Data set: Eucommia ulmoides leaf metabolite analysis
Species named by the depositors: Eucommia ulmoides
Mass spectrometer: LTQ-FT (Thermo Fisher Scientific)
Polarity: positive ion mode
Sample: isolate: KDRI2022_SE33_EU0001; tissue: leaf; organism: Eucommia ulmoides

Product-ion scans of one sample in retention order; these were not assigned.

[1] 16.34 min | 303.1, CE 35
big peaks [>50%]: 163.1. mid-size peaks [10-50%]: 146.1. small peaks [<10%]: 145.1.

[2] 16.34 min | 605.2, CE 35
big peaks [>50%]: 303.1, 393.3. mid-size peaks [10-50%]: 517.7, 531.3, 596.6. small peaks [<10%]: 394.4, 395.4, 443.3, 461.2, 501.4.

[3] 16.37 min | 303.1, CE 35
big peaks [>50%]: 163.1. mid-size peaks [10-50%]: 146.1. small peaks [<10%]: 145.1.

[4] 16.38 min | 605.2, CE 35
big peaks [>50%]: 303.1, 393.4. mid-size peaks [10-50%]: 302.5, 583.2, 588.2. small peaks [<10%]: 318.3, 394.3, 465.1, 569.3, 581.6.

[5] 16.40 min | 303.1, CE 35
big peaks [>50%]: 163.1. mid-size peaks [10-50%]: 146.1. small peaks [<10%]: 145.1.

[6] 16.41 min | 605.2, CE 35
big peaks [>50%]: 303.0, 393.3. mid-size peaks [10-50%]: 394.4, 485.2, 501.5, 517.2, 531.4, 574.3. small peaks [<10%]: 225.1, 361.6.

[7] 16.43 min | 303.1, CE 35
big peaks [>50%]: 163.1. mid-size peaks [10-50%]: 146.1. small peaks [<10%]: 145.1.

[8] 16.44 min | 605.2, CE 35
big peaks [>50%]: 303.0, 393.3. mid-size peaks [10-50%]: 394.4, 411.2, 447.1, 573.0, 576.3, 587.2. small peaks [<10%]: 422.4, 426.4.

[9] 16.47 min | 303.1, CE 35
big peaks [>50%]: 163.1. mid-size peaks [10-50%]: 146.1. small peaks [<10%]: 145.1.

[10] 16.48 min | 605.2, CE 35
big peaks [>50%]: 393.3. mid-size peaks [10-50%]: 409.3, 500.3. small peaks [<10%]: 302.9, 367.3, 394.5, 395.3, 501.4, 524.1, 587.4.

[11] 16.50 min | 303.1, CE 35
big peaks [>50%]: 163.1. mid-size peaks [10-50%]: 146.1. small peaks [<10%]: 145.1.

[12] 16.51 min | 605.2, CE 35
big peaks [>50%]: 393.3. mid-size peaks [10-50%]: 395.3, 409.2, 500.4, 501.3, 587.3, 588.4. small peaks [<10%]: 367.1, 454.3, 492.3.

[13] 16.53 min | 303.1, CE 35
big peaks [>50%]: 163.1. mid-size peaks [10-50%]: 146.1. small peaks [<10%]: 145.1.

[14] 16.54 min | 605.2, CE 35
big peaks [>50%]: 393.3. mid-size peaks [10-50%]: 409.1, 459.2, 461.0, 500.3, 501.4, 517.3, 531.2, 587.1, 596.8.

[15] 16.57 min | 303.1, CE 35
big peaks [>50%]: 163.0. mid-size peaks [10-50%]: 146.1. small peaks [<10%]: 145.1.

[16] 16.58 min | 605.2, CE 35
big peaks [>50%]: 393.3. mid-size peaks [10-50%]: 366.1, 409.2, 500.4, 501.3, 517.3, 531.2, 585.4, 587.2, 588.3.

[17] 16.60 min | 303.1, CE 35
big peaks [>50%]: 163.1. mid-size peaks [10-50%]: 146.1. small peaks [<10%]: 145.0.

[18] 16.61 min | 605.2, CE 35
big peaks [>50%]: 393.2. mid-size peaks [10-50%]: 305.0, 443.2, 460.7, 501.3, 529.1, 531.2, 587.2, 588.3. small peaks [<10%]: 366.3.

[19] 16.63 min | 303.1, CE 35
big peaks [>50%]: 163.1. mid-size peaks [10-50%]: 146.1. small peaks [<10%]: 145.1.

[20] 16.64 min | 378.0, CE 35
big peaks [>50%]: 310.0.

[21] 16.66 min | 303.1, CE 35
big peaks [>50%]: 163.1. mid-size peaks [10-50%]: 146.1. small peaks [<10%]: 145.1.

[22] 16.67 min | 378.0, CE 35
big peaks [>50%]: 310.0.

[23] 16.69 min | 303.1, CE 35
big peaks [>50%]: 163.1. mid-size peaks [10-50%]: 146.1. small peaks [<10%]: 145.1.

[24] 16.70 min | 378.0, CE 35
big peaks [>50%]: 310.0.

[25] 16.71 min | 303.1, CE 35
big peaks [>50%]: 163.1. mid-size peaks [10-50%]: 146.1. small peaks [<10%]: 145.1.

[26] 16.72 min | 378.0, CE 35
big peaks [>50%]: 310.0.

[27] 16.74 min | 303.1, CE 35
big peaks [>50%]: 163.1. mid-size peaks [10-50%]: 146.0. small peaks [<10%]: 145.1.

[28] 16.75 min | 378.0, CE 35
big peaks [>50%]: 310.0.

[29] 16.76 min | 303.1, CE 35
big peaks [>50%]: 163.1. mid-size peaks [10-50%]: 146.1. small peaks [<10%]: 145.1.

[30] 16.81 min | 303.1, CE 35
big peaks [>50%]: 163.1. mid-size peaks [10-50%]: 146.1. small peaks [<10%]: 145.1.

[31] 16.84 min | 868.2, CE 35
big peaks [>50%]: 579.1, 580.1, 698.1, 716.0. mid-size peaks [10-50%]: 409.1, 517.2, 577.0, 578.0, 697.1, 715.1.

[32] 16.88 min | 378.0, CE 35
big peaks [>50%]: 310.0.

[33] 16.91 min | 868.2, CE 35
big peaks [>50%]: 409.1, 579.0, 580.1, 697.1, 698.1, 715.0, 716.0. mid-size peaks [10-50%]: 517.1, 577.0, 578.0.

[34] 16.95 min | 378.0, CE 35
big peaks [>50%]: 310.0.

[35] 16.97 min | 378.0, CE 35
big peaks [>50%]: 310.0.

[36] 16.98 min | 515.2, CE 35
big peaks [>50%]: 369.1. small peaks [<10%]: 335.1, 353.1.

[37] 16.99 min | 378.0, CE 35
big peaks [>50%]: 310.0.

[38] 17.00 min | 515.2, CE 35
big peaks [>50%]: 369.1. small peaks [<10%]: 335.1, 353.1.

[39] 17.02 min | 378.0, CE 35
big peaks [>50%]: 310.0.

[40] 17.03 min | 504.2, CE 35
big peaks [>50%]: 324.0, 342.0, 486.0. mid-size peaks [10-50%]: 148.0, 413.9, 422.7, 458.1, 466.5, 467.9, 487.3.

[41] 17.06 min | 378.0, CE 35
big peaks [>50%]: 310.0.

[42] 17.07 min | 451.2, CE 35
big peaks [>50%]: 305.1. small peaks [<10%]: 306.1.

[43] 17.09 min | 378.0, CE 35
big peaks [>50%]: 310.0.

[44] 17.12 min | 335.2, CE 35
big peaks [>50%]: 137.1, 155.0, 173.0. mid-size peaks [10-50%]: 316.9. small peaks [<10%]: 109.2, 119.2, 125.1, 254.2, 299.2, 326.1.

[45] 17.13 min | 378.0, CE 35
big peaks [>50%]: 310.0.

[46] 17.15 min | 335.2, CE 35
big peaks [>50%]: 155.0, 173.1. mid-size peaks [10-50%]: 137.2, 317.1. small peaks [<10%]: 109.1, 119.1, 125.1, 254.2, 326.1.

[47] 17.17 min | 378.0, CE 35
big peaks [>50%]: 310.0.

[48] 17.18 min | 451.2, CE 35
big peaks [>50%]: 305.2. small peaks [<10%]: 306.2.

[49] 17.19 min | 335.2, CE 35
big peaks [>50%]: 137.2, 155.0, 173.0. mid-size peaks [10-50%]: 317.0. small peaks [<10%]: 109.2, 119.1, 125.2, 275.1, 299.1, 326.1.

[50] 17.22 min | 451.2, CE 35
big peaks [>50%]: 305.1. small peaks [<10%]: 306.2.

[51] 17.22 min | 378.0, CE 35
big peaks [>50%]: 310.0.

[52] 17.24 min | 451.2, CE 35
big peaks [>50%]: 305.2. small peaks [<10%]: 306.3.

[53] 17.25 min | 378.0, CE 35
big peaks [>50%]: 310.0.

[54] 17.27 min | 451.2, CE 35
big peaks [>50%]: 305.2.

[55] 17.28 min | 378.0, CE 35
big peaks [>50%]: 310.0.

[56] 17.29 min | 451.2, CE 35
big peaks [>50%]: 305.1. small peaks [<10%]: 306.1.

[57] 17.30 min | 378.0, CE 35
big peaks [>50%]: 309.9.

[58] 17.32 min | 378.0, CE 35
big peaks [>50%]: 310.0.

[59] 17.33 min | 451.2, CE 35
big peaks [>50%]: 305.2. small peaks [<10%]: 306.2, 383.3.

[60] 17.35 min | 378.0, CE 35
big peaks [>50%]: 310.0.

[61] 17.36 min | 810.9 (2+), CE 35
big peaks [>50%]: 680.0, 736.6. mid-size peaks [10-50%]: 666.1, 722.6, 788.1, 1164.5. small peaks [<10%]: 737.5, 793.6, 1065.5, 1165.5.

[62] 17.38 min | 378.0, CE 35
big peaks [>50%]: 310.0.

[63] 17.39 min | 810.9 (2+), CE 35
big peaks [>50%]: 736.6. mid-size peaks [10-50%]: 666.1, 680.1, 788.1, 1164.6. small peaks [<10%]: 722.3, 723.0, 737.4, 1165.6, 1221.6.

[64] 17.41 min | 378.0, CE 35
big peaks [>50%]: 310.0.

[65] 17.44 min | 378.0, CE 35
big peaks [>50%]: 310.0.

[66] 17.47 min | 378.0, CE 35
big peaks [>50%]: 310.0.

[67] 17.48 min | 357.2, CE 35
big peaks [>50%]: 203.1. mid-size peaks [10-50%]: 195.1, 201.0, 327.2. small peaks [<10%]: 177.2, 185.1, 339.2.

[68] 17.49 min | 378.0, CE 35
big peaks [>50%]: 310.0.

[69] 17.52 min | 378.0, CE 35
big peaks [>50%]: 310.0.

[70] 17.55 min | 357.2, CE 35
big peaks [>50%]: 203.0. mid-size peaks [10-50%]: 195.2. small peaks [<10%]: 177.2, 201.1, 237.2, 327.2, 339.2.

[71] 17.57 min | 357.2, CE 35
big peaks [>50%]: 203.1. mid-size peaks [10-50%]: 195.1. small peaks [<10%]: 177.1, 201.0, 327.3, 339.2.

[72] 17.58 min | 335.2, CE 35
big peaks [>50%]: 137.1, 173.1, 317.2. mid-size peaks [10-50%]: 155.1, 287.1, 289.1, 305.0, 326.3. small peaks [<10%]: 119.1, 253.9.

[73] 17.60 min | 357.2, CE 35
big peaks [>50%]: 203.1. mid-size peaks [10-50%]: 195.2, 339.2. small peaks [<10%]: 177.2, 185.1, 201.1, 327.2.

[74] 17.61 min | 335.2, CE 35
big peaks [>50%]: 173.1, 305.2, 317.2. mid-size peaks [10-50%]: 137.2, 155.0, 258.2, 287.2, 289.2. small peaks [<10%]: 203.1, 326.2.

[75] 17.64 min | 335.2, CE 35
big peaks [>50%]: 173.1, 317.1. mid-size peaks [10-50%]: 137.1, 155.1, 203.1, 287.2, 289.2, 305.1. small peaks [<10%]: 119.2, 253.6.

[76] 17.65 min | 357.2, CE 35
big peaks [>50%]: 203.2. mid-size peaks [10-50%]: 195.2, 201.1, 327.3. small peaks [<10%]: 177.1, 185.1, 237.2, 339.2.

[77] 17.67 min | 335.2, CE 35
big peaks [>50%]: 137.2, 173.1, 317.1. mid-size peaks [10-50%]: 119.1, 155.0, 289.1, 305.1. small peaks [<10%]: 109.3, 203.2, 287.0.

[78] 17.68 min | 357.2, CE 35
big peaks [>50%]: 203.1. mid-size peaks [10-50%]: 195.1, 201.1, 327.3, 339.2. small peaks [<10%]: 177.2, 185.0, 237.2.

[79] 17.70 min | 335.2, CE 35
big peaks [>50%]: 155.0, 173.1, 317.1. mid-size peaks [10-50%]: 137.1, 203.0, 289.2, 305.0. small peaks [<10%]: 109.2, 287.0, 299.0.

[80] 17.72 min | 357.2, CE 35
big peaks [>50%]: 203.1. mid-size peaks [10-50%]: 177.2, 195.1, 201.0, 327.2, 339.2. small peaks [<10%]: 289.1, 297.3, 326.5.

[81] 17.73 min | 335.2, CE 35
big peaks [>50%]: 173.1, 317.0. mid-size peaks [10-50%]: 137.1, 155.0, 203.1, 289.2, 305.2. small peaks [<10%]: 275.1, 299.1, 325.9.

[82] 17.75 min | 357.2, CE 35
big peaks [>50%]: 195.1, 203.1, 339.1. mid-size peaks [10-50%]: 201.1, 237.2, 327.3. small peaks [<10%]: 177.1, 185.0, 309.3, 311.1.

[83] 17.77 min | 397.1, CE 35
big peaks [>50%]: 203.1, 217.1, 379.1. mid-size peaks [10-50%]: 185.1, 191.0, 235.0, 353.2. small peaks [<10%]: 349.1.

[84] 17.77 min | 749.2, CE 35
big peaks [>50%]: 373.1, 374.2. mid-size peaks [10-50%]: 355.1, 356.1, 375.1, 731.2. small peaks [<10%]: 253.2, 357.2, 569.0, 730.5.

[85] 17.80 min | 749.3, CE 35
big peaks [>50%]: 373.1, 374.2, 375.2, 731.3. mid-size peaks [10-50%]: 355.2, 356.2, 357.3, 611.2, 634.2. small peaks [<10%]: 557.2.

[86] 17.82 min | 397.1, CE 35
big peaks [>50%]: 203.1, 217.0, 379.2. mid-size peaks [10-50%]: 185.1, 191.1, 235.1, 353.2. small peaks [<10%]: 349.2.

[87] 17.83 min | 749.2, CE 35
big peaks [>50%]: 373.0, 611.3, 731.2. mid-size peaks [10-50%]: 219.2, 356.2, 374.4, 375.3, 524.6, 713.4, 727.7.

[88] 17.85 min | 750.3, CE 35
big peaks [>50%]: 356.8, 374.3, 374.9, 536.9. mid-size peaks [10-50%]: 324.9, 375.9, 518.9, 568.8, 586.2, 730.9.

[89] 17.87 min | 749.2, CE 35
big peaks [>50%]: 731.1. mid-size peaks [10-50%]: 373.2, 375.0, 447.2, 557.4, 559.5, 651.1, 703.6, 705.4, 732.5.

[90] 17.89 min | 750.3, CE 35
big peaks [>50%]: 374.7. mid-size peaks [10-50%]: 325.0, 357.0, 536.2, 537.0, 568.7, 586.3, 731.0. small peaks [<10%]: 537.8, 611.4.

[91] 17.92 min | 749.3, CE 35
big peaks [>50%]: 356.6, 374.6, 521.1, 568.7, 703.5, 731.2. mid-size peaks [10-50%]: 373.1, 425.5, 671.7, 737.4.

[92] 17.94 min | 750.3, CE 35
big peaks [>50%]: 374.8. mid-size peaks [10-50%]: 356.7, 374.1, 375.7, 447.2, 536.7, 568.6, 586.6, 732.0. small peaks [<10%]: 713.2.

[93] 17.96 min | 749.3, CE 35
big peaks [>50%]: 375.0, 377.1, 496.1, 536.9, 568.9, 651.2, 703.4, 731.5. mid-size peaks [10-50%]: 274.4, 532.4.

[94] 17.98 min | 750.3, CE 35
big peaks [>50%]: 374.6. mid-size peaks [10-50%]: 325.0, 357.0, 447.2, 518.7, 536.5, 537.1, 568.8, 586.2, 586.8.

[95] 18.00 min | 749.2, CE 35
big peaks [>50%]: 731.2. mid-size peaks [10-50%]: 234.7, 365.1, 374.9, 651.5, 656.1, 660.8, 689.3, 713.1. small peaks [<10%]: 407.3.

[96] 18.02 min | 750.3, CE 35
big peaks [>50%]: 374.7. mid-size peaks [10-50%]: 325.0, 339.2, 356.8, 375.4, 447.2, 536.6, 537.9, 568.8, 586.8.

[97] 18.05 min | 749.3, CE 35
big peaks [>50%]: 374.9, 408.2, 431.1, 536.9, 730.2. mid-size peaks [10-50%]: 518.9, 634.4, 652.2, 677.6, 735.4.

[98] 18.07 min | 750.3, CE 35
big peaks [>50%]: 374.8. mid-size peaks [10-50%]: 356.8, 373.6, 518.7, 536.3, 536.9, 568.7, 694.6, 730.9. small peaks [<10%]: 550.8.

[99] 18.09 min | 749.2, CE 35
big peaks [>50%]: 374.6, 730.2. mid-size peaks [10-50%]: 306.7, 325.1, 499.3, 525.2, 530.3, 608.4, 731.2, 736.7.

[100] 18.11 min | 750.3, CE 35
big peaks [>50%]: 374.7. mid-size peaks [10-50%]: 356.8, 375.8, 447.2, 518.8, 536.7, 568.4, 587.0. small peaks [<10%]: 339.1, 537.9.

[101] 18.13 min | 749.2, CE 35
big peaks [>50%]: 339.1, 374.3, 537.1, 731.2. mid-size peaks [10-50%]: 332.1, 506.2, 541.1, 606.9, 719.9, 731.9.

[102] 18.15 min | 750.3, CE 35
big peaks [>50%]: 374.8. mid-size peaks [10-50%]: 324.9, 339.1, 356.8, 374.1, 447.1, 536.9, 568.6, 586.5, 731.0.

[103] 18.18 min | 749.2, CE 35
big peaks [>50%]: 374.7, 430.0, 661.9. mid-size peaks [10-50%]: 324.9, 499.7, 518.5, 536.7, 599.8, 634.7, 665.8.

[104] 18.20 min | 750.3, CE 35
big peaks [>50%]: 374.6. mid-size peaks [10-50%]: 357.0, 518.7, 536.7, 586.5, 705.3, 730.5, 731.2, 732.2, 733.3.

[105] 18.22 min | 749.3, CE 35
big peaks [>50%]: 731.2. mid-size peaks [10-50%]: 537.1, 545.3, 592.3, 593.5, 609.3, 661.6, 713.2, 721.4, 727.7.

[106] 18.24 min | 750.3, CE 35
big peaks [>50%]: 374.8. mid-size peaks [10-50%]: 339.2, 373.7, 518.8, 536.7, 565.9, 569.0, 705.3, 731.1, 733.2.

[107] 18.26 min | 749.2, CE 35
big peaks [>50%]: 731.3. mid-size peaks [10-50%]: 335.3, 373.2, 374.2, 375.1, 377.0, 587.2, 592.2, 607.3, 705.2.

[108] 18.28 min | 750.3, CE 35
big peaks [>50%]: 731.2, 733.2. mid-size peaks [10-50%]: 373.2, 374.2, 375.0, 592.3, 703.1, 705.1, 713.2, 732.2.

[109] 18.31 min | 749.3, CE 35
big peaks [>50%]: 373.0, 374.2, 731.2. mid-size peaks [10-50%]: 355.2, 356.2, 375.1, 587.3, 609.3, 712.4, 730.4.

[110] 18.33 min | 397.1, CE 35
big peaks [>50%]: 203.1, 217.0, 379.1. mid-size peaks [10-50%]: 185.0, 191.1, 235.0, 353.2. small peaks [<10%]: 349.1.

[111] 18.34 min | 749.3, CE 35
big peaks [>50%]: 373.1, 374.2, 375.1, 730.4, 731.2. mid-size peaks [10-50%]: 356.3, 561.6, 587.1, 592.2, 609.0.

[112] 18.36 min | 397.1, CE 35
big peaks [>50%]: 203.1, 217.0, 379.2. mid-size peaks [10-50%]: 185.2, 191.1, 235.0, 353.1. small peaks [<10%]: 349.2.

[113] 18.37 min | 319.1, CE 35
big peaks [>50%]: 157.1. small peaks [<10%]: 185.1.

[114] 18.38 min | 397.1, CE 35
big peaks [>50%]: 203.1, 217.0, 379.1. mid-size peaks [10-50%]: 185.1, 191.1, 235.1, 353.2. small peaks [<10%]: 349.2, 369.1.

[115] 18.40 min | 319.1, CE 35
big peaks [>50%]: 157.2. small peaks [<10%]: 185.1.

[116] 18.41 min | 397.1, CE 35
big peaks [>50%]: 203.1, 217.1, 379.1. mid-size peaks [10-50%]: 185.0, 191.1, 235.1, 353.2. small peaks [<10%]: 349.2, 369.2.

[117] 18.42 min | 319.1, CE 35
big peaks [>50%]: 157.1. small peaks [<10%]: 185.2.

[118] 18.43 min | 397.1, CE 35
big peaks [>50%]: 203.0, 217.1, 379.1. mid-size peaks [10-50%]: 185.1, 191.1, 235.1, 353.2. small peaks [<10%]: 349.2, 369.1.
